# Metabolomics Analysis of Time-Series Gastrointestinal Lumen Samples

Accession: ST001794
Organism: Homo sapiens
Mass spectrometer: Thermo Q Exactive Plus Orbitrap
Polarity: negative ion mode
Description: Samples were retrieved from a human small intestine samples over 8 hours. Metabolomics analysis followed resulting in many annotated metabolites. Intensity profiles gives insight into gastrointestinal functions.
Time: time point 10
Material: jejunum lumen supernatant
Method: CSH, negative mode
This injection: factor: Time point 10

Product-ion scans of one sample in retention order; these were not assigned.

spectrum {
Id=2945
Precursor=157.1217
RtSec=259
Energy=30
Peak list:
1) 75.0071 [4]
2) 92.0495 [3]
3) 93.0523 [5]
4) 96.9748 [3]
5) 98.9378 [12]
6) 113.0961 [3]
7) 113.9245 [67]
8) 157.1219 [100]
}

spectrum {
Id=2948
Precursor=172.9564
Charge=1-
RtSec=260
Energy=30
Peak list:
1) 154.9457 [100]
2) 172.9563 [20]
}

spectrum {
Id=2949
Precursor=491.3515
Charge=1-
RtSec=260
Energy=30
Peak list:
1) 100.2680 [96]
2) 167.7091 [86]
3) 191.9191 [95]
4) 278.6651 [100]
}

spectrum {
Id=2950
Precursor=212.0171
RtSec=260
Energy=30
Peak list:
1) 92.0490 [33]
2) 136.0421 [25]
3) 140.9998 [35]
4) 146.0959 [50]
5) 148.1115 [100]
6) 156.0110 [25]
}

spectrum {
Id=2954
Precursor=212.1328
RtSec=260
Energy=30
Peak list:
1) 92.0489 [32]
2) 134.0260 [5]
3) 136.0422 [25]
4) 140.9998 [34]
5) 146.0958 [50]
6) 148.1115 [100]
7) 156.0110 [24]
}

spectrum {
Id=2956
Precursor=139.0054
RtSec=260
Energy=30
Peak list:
1) 75.6955 [4]
2) 80.6871 [5]
3) 96.9584 [100]
4) 109.1752 [5]
5) 114.2615 [5]
6) 128.3664 [5]
7) 139.0057 [28]
}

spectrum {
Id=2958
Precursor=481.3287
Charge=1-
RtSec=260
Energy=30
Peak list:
1) 72.5380 [19]
2) 94.4860 [18]
3) 117.6231 [19]
4) 119.6590 [19]
5) 199.3741 [100]
6) 231.7816 [20]
7) 391.2329 [97]
}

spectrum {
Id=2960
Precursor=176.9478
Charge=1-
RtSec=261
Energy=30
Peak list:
1) 94.9789 [7]
2) 156.9415 [100]
3) 158.9368 [10]
4) 176.9480 [19]
}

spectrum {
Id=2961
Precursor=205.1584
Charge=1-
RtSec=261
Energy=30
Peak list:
1) 84.1912 [1]
2) 92.8504 [1]
3) 123.8215 [1]
4) 181.6956 [2]
5) 203.0995 [2]
6) 205.1585 [100]
}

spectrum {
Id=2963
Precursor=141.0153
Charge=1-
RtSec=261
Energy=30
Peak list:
1) 129.2832 [100]
2) 133.4230 [95]
}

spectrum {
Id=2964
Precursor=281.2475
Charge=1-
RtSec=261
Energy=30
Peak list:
1) 70.3104 [1]
2) 281.2475 [100]
}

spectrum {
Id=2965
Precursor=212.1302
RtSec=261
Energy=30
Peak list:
1) 92.0489 [34]
2) 136.0420 [25]
3) 140.9999 [35]
4) 146.0959 [52]
5) 148.1115 [100]
6) 156.0110 [23]
}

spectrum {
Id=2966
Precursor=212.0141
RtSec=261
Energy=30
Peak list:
1) 92.0489 [33]
2) 136.0421 [24]
3) 140.9999 [33]
4) 146.0959 [48]
5) 148.1115 [100]
6) 156.0107 [22]
7) 212.0109 [7]
}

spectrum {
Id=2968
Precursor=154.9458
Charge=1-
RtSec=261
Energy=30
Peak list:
1) 72.9914 [2]
2) 93.0085 [1]
3) 109.9944 [1]
4) 154.9458 [100]
}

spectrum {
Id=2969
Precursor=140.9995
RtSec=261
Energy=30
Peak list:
1) 70.8838 [76]
2) 82.0151 [74]
3) 91.1090 [64]
4) 93.1202 [70]
5) 94.9629 [65]
6) 98.0258 [77]
7) 101.0809 [100]
8) 138.8199 [59]
}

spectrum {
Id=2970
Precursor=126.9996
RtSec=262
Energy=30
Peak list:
1) 88.9411 [100]
}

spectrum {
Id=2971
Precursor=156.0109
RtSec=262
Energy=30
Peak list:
1) 78.9720 [2]
2) 79.9795 [2]
3) 92.0489 [45]
4) 156.0109 [100]
}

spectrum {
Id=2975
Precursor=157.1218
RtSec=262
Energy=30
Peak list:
1) 75.0069 [4]
2) 93.0520 [10]
3) 96.9743 [3]
4) 98.9376 [11]
5) 113.9246 [49]
6) 127.1278 [3]
7) 157.1218 [100]
}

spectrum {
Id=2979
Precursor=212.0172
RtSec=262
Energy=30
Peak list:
1) 92.0490 [32]
2) 136.0419 [23]
3) 140.9999 [30]
4) 146.0958 [48]
5) 148.1115 [100]
6) 156.0107 [22]
7) 212.0144 [7]
}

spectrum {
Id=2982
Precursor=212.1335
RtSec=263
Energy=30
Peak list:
1) 92.0490 [30]
2) 134.0264 [5]
3) 136.0422 [22]
4) 140.9998 [32]
5) 146.0959 [50]
6) 148.1115 [100]
7) 156.0106 [24]
8) 212.1348 [8]
}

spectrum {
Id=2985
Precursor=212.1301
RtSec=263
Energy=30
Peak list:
1) 92.0489 [30]
2) 136.0422 [23]
3) 140.9999 [31]
4) 146.0959 [50]
5) 148.1115 [100]
6) 156.0108 [25]
}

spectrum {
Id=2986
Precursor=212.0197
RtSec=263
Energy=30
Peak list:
1) 92.0490 [32]
2) 134.0265 [6]
3) 136.0420 [23]
4) 140.9998 [31]
5) 146.0959 [55]
6) 148.1115 [100]
7) 156.0110 [20]
}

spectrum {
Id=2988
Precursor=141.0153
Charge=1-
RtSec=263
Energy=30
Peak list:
1) 73.2503 [100]
2) 73.6584 [73]
3) 81.6833 [87]
4) 105.0867 [70]
5) 110.5586 [81]
}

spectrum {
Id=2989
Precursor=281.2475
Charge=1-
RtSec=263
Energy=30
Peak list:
1) 281.2474 [100]
2) 281.3225 [1]
}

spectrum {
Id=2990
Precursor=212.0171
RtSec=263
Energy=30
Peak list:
1) 92.0490 [33]
2) 134.0266 [7]
3) 136.0420 [23]
4) 141.0000 [33]
5) 146.0958 [48]
6) 148.1115 [100]
7) 156.0110 [24]
8) 197.1269 [6]
}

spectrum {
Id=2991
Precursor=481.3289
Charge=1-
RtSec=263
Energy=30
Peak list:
1) 138.0137 [84]
2) 203.1091 [80]
3) 206.7598 [91]
4) 228.0624 [89]
5) 251.7139 [76]
6) 341.3557 [85]
7) 391.2350 [100]
}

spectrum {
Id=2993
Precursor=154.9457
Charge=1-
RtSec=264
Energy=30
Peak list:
1) 72.9914 [3]
2) 117.0743 [1]
3) 154.9458 [100]
}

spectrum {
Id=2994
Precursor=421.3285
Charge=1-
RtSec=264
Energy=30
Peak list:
1) 339.3252 [100]
2) 421.3280 [22]
}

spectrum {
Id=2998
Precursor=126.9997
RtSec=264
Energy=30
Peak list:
1) 77.6466 [91]
2) 83.0263 [83]
3) 112.6153 [100]
}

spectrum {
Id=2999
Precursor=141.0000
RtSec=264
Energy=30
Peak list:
1) 82.0691 [93]
2) 119.4851 [100]
}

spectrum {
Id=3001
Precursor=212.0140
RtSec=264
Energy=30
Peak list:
1) 92.0489 [36]
2) 134.0261 [6]
3) 136.0419 [27]
4) 140.9998 [36]
5) 146.0958 [48]
6) 148.1115 [100]
7) 156.0108 [18]
}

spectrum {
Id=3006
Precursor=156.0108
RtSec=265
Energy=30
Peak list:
1) 79.9794 [2]
2) 92.0489 [51]
3) 156.0109 [100]
}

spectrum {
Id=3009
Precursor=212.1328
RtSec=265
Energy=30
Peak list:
1) 92.0489 [29]
2) 134.0264 [5]
3) 136.0423 [22]
4) 140.9999 [34]
5) 146.0959 [53]
6) 148.1115 [100]
7) 156.0107 [19]
}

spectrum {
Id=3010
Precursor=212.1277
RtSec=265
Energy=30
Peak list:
1) 92.0488 [31]
2) 136.0421 [27]
3) 140.9998 [35]
4) 146.0959 [49]
5) 148.1115 [100]
6) 156.0109 [22]
7) 196.9300 [8]
}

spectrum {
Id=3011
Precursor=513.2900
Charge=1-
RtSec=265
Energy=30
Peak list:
1) 154.9457 [62]
2) 172.9564 [100]
3) 339.3261 [20]
}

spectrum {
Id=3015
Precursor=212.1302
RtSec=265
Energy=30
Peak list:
1) 92.0490 [31]
2) 134.0266 [5]
3) 136.0422 [24]
4) 140.9999 [30]
5) 146.0958 [51]
6) 148.1115 [100]
7) 156.0109 [22]
}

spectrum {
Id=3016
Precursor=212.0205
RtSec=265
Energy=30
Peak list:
1) 92.0489 [31]
2) 136.0420 [23]
3) 140.9998 [35]
4) 146.0959 [47]
5) 148.1115 [100]
6) 156.0106 [23]
}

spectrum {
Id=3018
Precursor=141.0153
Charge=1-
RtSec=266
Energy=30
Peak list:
1) 104.0580 [100]
}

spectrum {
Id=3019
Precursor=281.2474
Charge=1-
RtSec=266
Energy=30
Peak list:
1) 197.1367 [2]
2) 281.2474 [100]
}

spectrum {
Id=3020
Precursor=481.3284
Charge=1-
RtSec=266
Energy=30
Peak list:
1) 197.8418 [100]
2) 222.7773 [15]
3) 233.8298 [17]
4) 276.1262 [17]
5) 304.2171 [19]
6) 338.7672 [16]
7) 391.2338 [28]
}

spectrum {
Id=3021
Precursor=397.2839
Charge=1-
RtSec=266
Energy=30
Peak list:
1) 127.0174 [3]
2) 203.1081 [4]
3) 254.9056 [27]
4) 314.8730 [6]
5) 339.3263 [32]
6) 369.3482 [3]
7) 397.2844 [100]
}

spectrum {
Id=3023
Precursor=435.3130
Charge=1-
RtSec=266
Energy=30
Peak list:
1) 339.3254 [100]
}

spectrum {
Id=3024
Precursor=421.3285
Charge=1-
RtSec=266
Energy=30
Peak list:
1) 339.3252 [100]
2) 421.3280 [29]
}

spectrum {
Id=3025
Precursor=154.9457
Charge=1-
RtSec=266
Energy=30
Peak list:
1) 72.9915 [1]
2) 154.9457 [100]
}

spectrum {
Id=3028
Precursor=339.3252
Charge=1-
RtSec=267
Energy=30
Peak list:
1) 84.8293 [1]
2) 339.3252 [100]
}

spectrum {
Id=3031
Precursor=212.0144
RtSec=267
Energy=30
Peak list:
1) 92.0488 [28]
2) 136.0420 [21]
3) 140.9997 [28]
4) 146.0958 [47]
5) 148.1115 [100]
6) 156.0109 [19]
7) 212.0116 [8]
}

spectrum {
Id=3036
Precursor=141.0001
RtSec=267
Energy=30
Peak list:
1) 84.6197 [98]
2) 110.7750 [100]
3) 128.1595 [92]
}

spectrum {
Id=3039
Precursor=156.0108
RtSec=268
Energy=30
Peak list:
1) 78.9719 [1]
2) 79.9795 [2]
3) 92.0489 [43]
4) 156.0108 [100]
}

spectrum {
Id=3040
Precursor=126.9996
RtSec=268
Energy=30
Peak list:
1) 81.8585 [100]
}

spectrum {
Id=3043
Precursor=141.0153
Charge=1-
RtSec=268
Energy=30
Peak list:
1) 84.0302 [77]
2) 85.0572 [82]
3) 93.0632 [87]
4) 95.9816 [79]
5) 101.1083 [78]
6) 110.9072 [80]
7) 113.9480 [77]
8) 117.1493 [100]
9) 124.8773 [81]
10) 125.8635 [81]
11) 126.9360 [76]
12) 133.0506 [84]
13) 134.9427 [79]
14) 136.1746 [98]
}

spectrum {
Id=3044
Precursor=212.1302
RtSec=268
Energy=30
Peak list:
1) 92.0489 [30]
2) 136.0419 [23]
3) 140.9998 [40]
4) 146.0957 [47]
5) 148.1115 [100]
6) 156.0107 [22]
}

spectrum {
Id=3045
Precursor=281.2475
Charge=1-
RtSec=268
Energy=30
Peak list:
1) 281.1506 [1]
2) 281.2474 [100]
3) 281.3233 [1]
}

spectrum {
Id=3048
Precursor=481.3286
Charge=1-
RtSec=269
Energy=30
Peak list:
1) 74.9926 [23]
2) 108.1429 [25]
3) 176.0429 [24]
4) 201.1619 [46]
5) 260.3043 [24]
6) 299.6736 [22]
7) 391.2343 [100]
8) 429.4540 [22]
}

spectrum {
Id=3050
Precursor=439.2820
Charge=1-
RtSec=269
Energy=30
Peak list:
1) 97.5157 [82]
2) 108.2904 [72]
3) 122.2092 [77]
4) 147.2714 [88]
5) 165.3839 [100]
6) 221.6333 [84]
7) 231.9031 [71]
8) 234.3760 [83]
9) 356.8566 [76]
}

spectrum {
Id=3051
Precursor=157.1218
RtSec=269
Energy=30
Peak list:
1) 75.0074 [5]
2) 93.0526 [8]
3) 96.9746 [2]
4) 98.9373 [10]
5) 113.0957 [4]
6) 113.9245 [58]
7) 157.1217 [100]
}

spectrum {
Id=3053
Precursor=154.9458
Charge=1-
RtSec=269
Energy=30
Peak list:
1) 72.9914 [3]
2) 114.0245 [1]
3) 138.1694 [1]
4) 154.9457 [100]
}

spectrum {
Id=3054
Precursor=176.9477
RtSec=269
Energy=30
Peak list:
1) 94.9791 [7]
2) 156.9413 [100]
3) 158.9360 [9]
4) 176.9481 [15]
}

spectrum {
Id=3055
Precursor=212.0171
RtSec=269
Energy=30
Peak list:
1) 92.0490 [32]
2) 136.0420 [25]
3) 140.9998 [35]
4) 146.0959 [52]
5) 148.1116 [100]
6) 156.0108 [25]
7) 212.0135 [7]
}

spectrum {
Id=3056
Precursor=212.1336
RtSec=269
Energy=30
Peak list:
1) 92.0489 [34]
2) 134.0265 [8]
3) 136.0420 [22]
4) 140.9998 [37]
5) 146.0958 [50]
6) 148.1115 [100]
7) 156.0106 [25]
8) 212.1376 [5]
}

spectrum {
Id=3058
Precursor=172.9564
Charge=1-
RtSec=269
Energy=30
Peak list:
1) 154.9457 [100]
2) 172.9563 [21]
}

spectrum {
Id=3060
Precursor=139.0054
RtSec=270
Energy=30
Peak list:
1) 76.9333 [4]
2) 96.9585 [100]
3) 98.8860 [4]
4) 139.0052 [28]
}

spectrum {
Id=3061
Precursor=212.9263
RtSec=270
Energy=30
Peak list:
1) 92.0490 [15]
2) 93.0523 [20]
3) 136.0420 [17]
4) 137.0454 [8]
5) 140.9999 [16]
6) 142.0036 [20]
7) 147.0995 [47]
8) 148.1118 [9]
9) 149.1150 [100]
10) 156.0110 [9]
11) 157.0141 [15]
}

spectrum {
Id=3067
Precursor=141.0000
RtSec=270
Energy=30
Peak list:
1) 89.4983 [86]
2) 119.6334 [96]
3) 135.0880 [100]
}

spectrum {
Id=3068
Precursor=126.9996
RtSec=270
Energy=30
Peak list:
1) 73.7787 [88]
2) 83.2148 [100]
3) 93.4221 [84]
4) 97.9991 [90]
}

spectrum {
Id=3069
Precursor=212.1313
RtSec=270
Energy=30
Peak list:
1) 92.0489 [32]
2) 134.0265 [7]
3) 136.0421 [23]
4) 140.9997 [38]
5) 146.0957 [50]
6) 148.1115 [100]
7) 156.0107 [25]
8) 212.1342 [7]
}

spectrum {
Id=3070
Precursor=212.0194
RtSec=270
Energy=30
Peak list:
1) 92.0490 [32]
2) 134.0265 [5]
3) 136.0419 [21]
4) 140.9998 [33]
5) 146.0959 [47]
6) 148.1115 [100]
7) 156.0108 [21]
}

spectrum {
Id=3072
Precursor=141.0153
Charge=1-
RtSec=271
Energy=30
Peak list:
1) 79.1160 [84]
2) 84.0767 [80]
3) 95.4697 [90]
4) 118.1817 [100]
}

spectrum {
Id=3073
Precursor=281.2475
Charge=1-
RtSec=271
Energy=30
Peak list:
1) 281.2473 [100]
}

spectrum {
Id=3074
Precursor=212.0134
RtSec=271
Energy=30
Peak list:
1) 92.0490 [30]
2) 134.0261 [5]
3) 136.0421 [20]
4) 140.9999 [35]
5) 146.0959 [45]
6) 148.1115 [100]
7) 156.0108 [22]
}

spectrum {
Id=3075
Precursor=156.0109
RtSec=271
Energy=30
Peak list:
1) 78.9718 [4]
2) 79.9795 [4]
3) 92.0489 [41]
4) 156.0109 [100]
}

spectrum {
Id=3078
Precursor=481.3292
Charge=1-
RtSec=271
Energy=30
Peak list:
1) 126.9887 [26]
2) 269.8081 [25]
3) 363.2973 [25]
4) 391.2346 [100]
}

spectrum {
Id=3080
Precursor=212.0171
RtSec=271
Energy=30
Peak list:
1) 92.0490 [30]
2) 134.0266 [6]
3) 136.0422 [24]
4) 140.9998 [31]
5) 146.0958 [48]
6) 148.1115 [100]
7) 156.0108 [22]
}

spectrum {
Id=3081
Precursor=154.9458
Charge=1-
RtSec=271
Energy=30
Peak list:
1) 72.9913 [2]
2) 145.8314 [1]
3) 154.9458 [100]
}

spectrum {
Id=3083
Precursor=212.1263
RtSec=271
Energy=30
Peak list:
1) 92.0489 [35]
2) 136.0419 [24]
3) 140.9998 [32]
4) 146.0959 [47]
5) 148.1115 [100]
6) 156.0108 [20]
}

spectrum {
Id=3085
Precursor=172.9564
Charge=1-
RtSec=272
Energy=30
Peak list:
1) 154.9457 [100]
2) 172.9564 [20]
}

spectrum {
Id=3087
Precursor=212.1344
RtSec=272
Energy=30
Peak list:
1) 92.0489 [33]
2) 134.0265 [6]
3) 136.0421 [29]
4) 140.9999 [36]
5) 146.0958 [53]
6) 148.1116 [100]
7) 156.0109 [24]
}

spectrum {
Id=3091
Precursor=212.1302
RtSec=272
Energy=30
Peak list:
1) 92.0489 [33]
2) 134.0264 [5]
3) 136.0423 [23]
4) 141.0000 [36]
5) 146.0959 [48]
6) 148.1115 [100]
7) 156.0108 [22]
}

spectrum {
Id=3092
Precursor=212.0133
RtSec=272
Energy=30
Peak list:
1) 92.0489 [30]
2) 134.0264 [6]
3) 136.0420 [22]
4) 140.9997 [33]
5) 146.0958 [49]
6) 148.1115 [100]
7) 156.0110 [21]
}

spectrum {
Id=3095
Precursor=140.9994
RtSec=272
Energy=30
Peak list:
1) 78.9395 [100]
2) 88.1020 [100]
3) 94.5637 [91]
4) 109.9386 [99]
5) 113.6407 [99]
}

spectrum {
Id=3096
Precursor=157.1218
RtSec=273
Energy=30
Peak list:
1) 75.0072 [4]
2) 78.0248 [2]
3) 93.0526 [9]
4) 96.9750 [3]
5) 98.9376 [13]
6) 113.0960 [3]
7) 113.9245 [60]
8) 157.1219 [100]
}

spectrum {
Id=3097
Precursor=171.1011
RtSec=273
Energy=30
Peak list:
1) 89.0232 [5]
2) 127.0746 [6]
3) 127.1118 [6]
4) 153.9563 [5]
5) 171.1011 [100]
}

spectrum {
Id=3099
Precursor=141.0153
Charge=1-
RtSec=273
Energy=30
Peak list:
1) 79.3058 [85]
2) 79.7086 [80]
3) 80.7215 [80]
4) 100.4461 [100]
5) 119.2046 [83]
}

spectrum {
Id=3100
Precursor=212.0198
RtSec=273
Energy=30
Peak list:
1) 92.0489 [31]
2) 134.0260 [5]
3) 136.0419 [25]
4) 140.9998 [34]
5) 146.0959 [46]
6) 148.1115 [100]
7) 156.0107 [20]
}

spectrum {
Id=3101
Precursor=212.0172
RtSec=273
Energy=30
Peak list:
1) 92.0489 [27]
2) 134.0266 [5]
3) 136.0421 [21]
4) 140.9997 [28]
5) 146.0958 [42]
6) 148.1115 [100]
7) 156.0108 [22]
}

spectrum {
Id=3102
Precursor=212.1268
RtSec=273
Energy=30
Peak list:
1) 92.0489 [33]
2) 134.0264 [5]
3) 136.0421 [22]
4) 140.9999 [31]
5) 146.0958 [51]
6) 148.1115 [100]
7) 156.0110 [18]
8) 212.1233 [9]
}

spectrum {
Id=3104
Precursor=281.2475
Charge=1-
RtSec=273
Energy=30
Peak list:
1) 281.2475 [100]
}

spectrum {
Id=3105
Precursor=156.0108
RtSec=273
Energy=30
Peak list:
1) 78.9720 [2]
2) 79.9795 [3]
3) 92.0490 [48]
4) 156.0109 [100]
}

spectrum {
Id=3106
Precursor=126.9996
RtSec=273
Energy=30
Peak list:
1) 125.7745 [17]
2) 126.9036 [100]
}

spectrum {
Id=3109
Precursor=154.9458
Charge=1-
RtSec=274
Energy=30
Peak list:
1) 72.9913 [4]
2) 79.0706 [1]
3) 127.0914 [1]
4) 154.9457 [100]
}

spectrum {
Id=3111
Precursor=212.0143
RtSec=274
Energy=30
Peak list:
1) 92.0490 [31]
2) 134.0267 [5]
3) 136.0421 [24]
4) 140.9999 [37]
5) 146.0959 [49]
6) 148.1116 [100]
7) 156.0108 [23]
8) 197.1414 [8]
9) 212.0113 [7]
}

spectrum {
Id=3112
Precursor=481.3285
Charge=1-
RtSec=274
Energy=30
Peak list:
1) 203.1041 [100]
2) 256.2546 [58]
3) 267.1596 [54]
4) 391.2343 [100]
}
